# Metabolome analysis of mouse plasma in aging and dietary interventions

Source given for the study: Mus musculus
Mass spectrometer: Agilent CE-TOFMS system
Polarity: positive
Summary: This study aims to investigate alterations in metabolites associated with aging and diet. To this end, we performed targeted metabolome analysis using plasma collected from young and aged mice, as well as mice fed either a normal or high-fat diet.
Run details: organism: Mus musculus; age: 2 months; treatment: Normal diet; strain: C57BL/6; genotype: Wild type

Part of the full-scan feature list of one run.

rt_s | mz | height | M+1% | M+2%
2079 | 182.033 | 3.1e3 | - | -
2080 | 68.998 | 5.9e3 | - | -
2082 | 93.048 | 2.8e3 | - | -
2083 | 66.423 | 5.8e3 | - | -
2083 | 68.020 | 4.1e3 | - | -
2084 | 65.921 | 1.0e4 | - | -
2084 | 83.149 | 2.8e3 | - | -
2086 | 66.343 | 6.5e3 | - | -
2086 | 116.986 | 3.8e3 | - | -
2086 | 68.068 | 2.7e3 | - | -
2086 | 297.245 | 2.6e3 | - | -
2088 | 67.233 | 2.8e3 | - | -
2089 | 55.037 | 1.1e4 | - | -
2090 | 66.653 | 4.3e3 | - | -
2090 | 93.052 | 2.7e3 | - | -
2091 | 68.022 | 4.3e3 | - | -
2092 | 67.167 | 3.6e3 | - | -
2093 | 165.063 | 4.8e3 | - | -
2093 | 107.072 | 4.0e3 | - | -
2094 | 66.296 | 7.1e3 | - | -
2094 | 297.239 | 2.6e3 | - | -
2095 | 66.385 | 6.1e3 | - | -
2095 | 116.996 | 5.6e3 | - | -
2095 | 297.245 | 2.6e3 | - | -
2096 | 134.997 | 5.7e3 | - | -
2096 | 107.069 | 3.5e3 | - | -
2096 | 66.427 | 5.7e3 | - | -
2100 | 69.000 | 5.2e3 | - | -
2100 | 66.196 | 9.8e3 | - | -
2102 | 93.048 | 2.7e3 | - | -
2104 | 66.559 | 4.8e3 | - | -
2106 | 162.995 | 4.1e3 | - | -
2108 | 66.653 | 4.3e3 | - | -
2109 | 68.021 | 4.0e3 | - | -
2111 | 66.766 | 3.7e3 | - | -
2112 | 425.212 | 6.4e3 | - | -
2114 | 162.990 | 4.4e3 | - | -
2114 | 135.027 | 2.7e3 | - | -
2114 | 182.033 | 3.0e3 | - | -
2115 | 75.080 | 6.2e3 | - | -
2115 | 66.625 | 4.7e3 | - | -
2116 | 66.502 | 5.1e3 | - | -
2116 | 107.072 | 4.0e3 | - | -
2116 | 66.799 | 3.8e3 | - | -
2117 | 66.705 | 4.0e3 | - | -
2118 | 65.986 | 8.9e3 | - | -
2119 | 66.568 | 4.8e3 | - | -
2120 | 151.095 | 4.4e3 | - | -
2121 | 64.018 | 4.0e3 | - | -
2123 | 68.076 | 2.9e3 | - | -
2124 | 66.846 | 3.5e3 | - | -
2125 | 182.033 | 2.9e3 | - | -
2126 | 413.331 | 3.5e3 | - | -
2126 | 66.465 | 5.3e3 | - | -
2126 | 162.995 | 3.7e3 | - | -
2127 | 67.002 | 3.2e3 | - | -
2128 | 66.024 | 8.8e3 | - | -
2129 | 55.037 | 1.1e4 | - | -
2129 | 66.549 | 5.0e3 | - | -
2129 | 107.073 | 3.2e3 | - | -
2130 | 107.069 | 3.9e3 | - | -
2130 | 152.130 | 3.3e3 | - | -
2130 | 64.016 | 3.6e3 | - | -
2132 | 134.997 | 7.9e3 | - | -
2132 | 153.030 | 6.9e3 | - | -
2132 | 162.990 | 5.6e3 | - | -
2132 | 66.578 | 4.9e3 | - | -
2132 | 68.076 | 2.6e3 | - | -
2132 | 84.962 | 3.6e3 | - | -
2132 | 135.027 | 3.2e3 | - | -
2132 | 134.039 | 2.6e3 | - | -
2134 | 385.291 | 2.7e3 | - | -
2135 | 425.212 | 6.7e3 | - | -
2136 | 66.879 | 3.4e3 | - | -
2137 | 182.038 | 2.6e3 | - | -
2138 | 93.052 | 2.6e3 | - | -
2138 | 66.474 | 5.5e3 | - | -
2140 | 116.996 | 5.3e3 | - | -
2140 | 162.995 | 4.6e3 | - | -
2140 | 107.069 | 3.6e3 | - | -
2140 | 93.048 | 2.6e3 | - | -
2142 | 66.841 | 3.8e3 | - | -
2142 | 87.080 | 2.6e3 | - | -
2143 | 66.559 | 5.0e3 | - | -
2144 | 66.592 | 5.1e3 | - | -
2144 | 162.991 | 4.1e3 | - | -
2145 | 66.912 | 3.5e3 | - | -
2145 | 93.052 | 2.7e3 | - | -
2147 | 66.253 | 8.0e3 | - | -
2148 | 66.789 | 4.1e3 | - | -
2148 | 67.228 | 3.0e3 | - | -
2150 | 83.149 | 3.1e3 | - | -
2150 | 135.027 | 2.7e3 | - | -
2150 | 66.643 | 4.5e3 | - | -
2151 | 55.037 | 1.1e4 | - | -
2151 | 487.358 | 3.3e3 | - | -
2152 | 425.213 | 6.8e3 | - | -
2152 | 153.035 | 5.9e3 | - | -
2152 | 68.998 | 5.6e3 | - | -
2153 | 297.239 | 2.7e3 | - | -
2154 | 162.995 | 3.4e3 | - | -
2154 | 125.039 | 3.1e3 | - | -
2156 | 165.059 | 4.6e3 | - | -
2157 | 66.950 | 3.2e3 | - | -
2159 | 66.160 | 1.3e4 | - | -
2159 | 425.219 | 7.3e3 | - | -
2160 | 66.841 | 3.7e3 | - | -
2160 | 66.648 | 4.4e3 | - | -
2161 | 134.997 | 5.8e3 | - | -
2161 | 116.996 | 5.3e3 | - | -
2161 | 135.025 | 2.7e3 | - | -
2162 | 65.822 | 1.2e4 | - | -
2162 | 67.025 | 3.4e3 | - | -
2164 | 107.072 | 3.7e3 | - | -
2166 | 67.162 | 3.9e3 | - | -
2168 | 162.990 | 4.9e3 | - | -
2168 | 87.042 | 3.9e3 | - | -
2170 | 69.056 | 8.5e3 | - | -
2170 | 66.813 | 4.0e3 | - | -
2170 | 107.073 | 3.8e3 | - | -
2170 | 83.149 | 3.2e3 | - | -
2170 | 385.291 | 2.7e3 | - | -
2171 | 65.921 | 9.7e3 | - | -
2172 | 66.587 | 4.5e3 | - | -
2172 | 66.719 | 4.0e3 | - | -
2173 | 66.841 | 3.6e3 | - | -
2173 | 457.353 | 3.3e3 | - | -
2174 | 65.940 | 9.5e3 | - | -
2174 | 162.990 | 5.4e3 | - | -
2174 | 165.063 | 5.4e3 | - | -
2174 | 133.035 | 1.1e4 | - | -
2174 | 219.054 | 6.8e3 | - | -
2174 | 64.980 | 3.2e3 | - | -
2175 | 66.024 | 8.6e3 | - | -
2175 | 135.027 | 2.7e3 | - | -
2177 | 122.059 | 4.8e3 | - | -
2178 | 66.709 | 4.2e3 | - | -
2178 | 116.996 | 5.8e3 | - | -
2180 | 425.220 | 7.0e3 | - | -
2181 | 267.234 | 2.6e3 | - | -
2182 | 83.029 | 3.2e3 | - | -
2183 | 55.037 | 1.1e4 | - | -
2184 | 68.020 | 4.1e3 | - | -
2184 | 66.172 | 1.3e4 | - | -
2184 | 66.437 | 5.8e3 | - | -
2185 | 182.033 | 3.2e3 | - | -
2185 | 297.239 | 3.1e3 | - | -
2186 | 93.053 | 3.6e3 | - | -
2188 | 425.213 | 6.7e3 | - | -
2188 | 67.025 | 3.1e3 | - | -
2188 | 67.257 | 2.7e3 | - | -
2190 | 162.996 | 3.5e3 | - | -
2190 | 297.245 | 3.0e3 | - | -
2190 | 116.991 | 5.8e3 | - | -
2190 | 134.997 | 5.0e3 | - | -
2191 | 153.035 | 5.7e3 | - | -
2192 | 122.065 | 3.3e3 | - | -
2193 | 66.568 | 4.8e3 | - | -
2193 | 151.095 | 3.7e3 | - | -
2194 | 83.149 | 2.9e3 | - | -
2194 | 66.399 | 6.2e3 | - | -
2195 | 66.841 | 3.5e3 | - | -
2196 | 87.080 | 2.6e3 | - | -
2196 | 66.870 | 3.3e3 | - | -
2198 | 61.206 | 3.1e3 | - | -
2199 | 182.033 | 2.7e3 | - | -
2200 | 93.074 | 1.3e4 | - | -
2200 | 62.046 | 9.5e3 | - | -
2200 | 66.160 | 1.3e4 | - | -
2200 | 195.134 | 5.7e3 | - | -
2201 | 66.188 | 1.2e4 | - | -
2201 | 311.254 | 5.3e3 | - | -
2201 | 177.018 | 2.8e3 | - | -
2202 | 66.029 | 8.5e3 | - | -
2202 | 153.035 | 5.7e3 | - | -
2204 | 385.291 | 2.9e3 | - | -
2206 | 65.892 | 1.0e4 | - | -
2206 | 66.324 | 6.6e3 | - | -
2206 | 151.095 | 4.0e3 | - | -
2206 | 66.879 | 3.4e3 | - | -
2208 | 65.986 | 8.9e3 | - | -
2208 | 66.992 | 3.3e3 | - | -
2209 | 66.756 | 4.0e3 | - | -
2210 | 297.239 | 2.9e3 | - | -
2211 | 68.019 | 3.6e3 | - | -
2212 | 66.029 | 8.8e3 | - | -
2212 | 66.230 | 8.2e3 | - | -
2212 | 135.027 | 2.6e3 | - | -
2212 | 97.170 | 3.9e3 | - | -
2214 | 116.991 | 6.4e3 | - | -
2214 | 162.996 | 4.4e3 | - | -
2214 | 68.076 | 2.6e3 | - | -
2215 | 165.059 | 4.9e3 | - | -
2215 | 107.069 | 3.9e3 | - | -
2218 | 55.037 | 1.1e4 | - | -
2218 | 68.021 | 4.0e3 | - | -
2218 | 179.028 | 2.7e3 | - | -
2220 | 135.027 | 3.0e3 | - | -
2222 | 65.893 | 1.0e4 | - | -
2222 | 425.219 | 6.8e3 | - | -
